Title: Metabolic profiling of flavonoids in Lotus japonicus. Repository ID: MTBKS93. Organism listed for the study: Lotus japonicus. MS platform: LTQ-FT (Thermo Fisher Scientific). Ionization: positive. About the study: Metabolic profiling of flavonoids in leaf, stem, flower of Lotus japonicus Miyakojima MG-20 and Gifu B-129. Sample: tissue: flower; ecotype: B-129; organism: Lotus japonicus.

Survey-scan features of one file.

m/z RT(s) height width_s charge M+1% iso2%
266.2335 41 2.8e5 8 - - -
266.2335 47 2.8e5 7 1 13 -
266.2335 72 2.5e5 6 1 15 -
294.2648 101 5.9e5 61 - - -
266.2335 108 2.6e5 23 - - -
294.2648 122 5.5e5 29 - - -
266.2335 137 2.5e5 5 - - -
294.2648 153 4.8e5 29 - - -
266.2335 163 1.9e5 58 - - -
294.2648 188 4.3e5 42 1 16 -
294.2648 243 3.9e5 46 - - -
280.9942 297 4.5e5 11 - - -
480.9859 299 2.0e5 40 1 18 47
265.0166 300 1.9e5 10 - - -
280.9942 301 5.3e5 5 - - -
265.0166 309 2.4e5 12 1 10 -
478.9886 312 1.7e5 39 - - -
296.9719 313 1.8e5 24 1 9 -
280.9942 314 5.9e5 6 - - -
265.0166 316 2.3e5 8 1 25 -
287.1628 325 1.0e6 4 1 11 -
287.1629 329 1.2e6 5 1 14 1
273.1375 330 1.8e5 5 - - -
342.8203 335 2.0e5 8 - - -
290.8485 338 2.5e5 8 - - -
273.1376 341 2.4e5 7 - - -
280.8197 342 2.6e5 6 - - -
364.7818 342 2.0e5 7 - - -
290.8486 344 6.1e5 6 1 2 29
374.8106 344 3.5e5 5 - - -
458.7727 344 2.4e5 5 - - -
542.7351 344 2.1e5 4 - - -
292.9353 345 2.3e5 4 - - -
287.1631 347 7.9e5 8 - - -
378.9839 347 4.0e5 4 1 8 21
511.0386 347 3.4e5 5 - - -
548.9950 347 2.2e5 4 - - -
345.1301 347 1.9e5 4 - - -
341.0276 348 7.3e5 5 1 7 14
265.1154 350 5.3e5 5 1 8 -
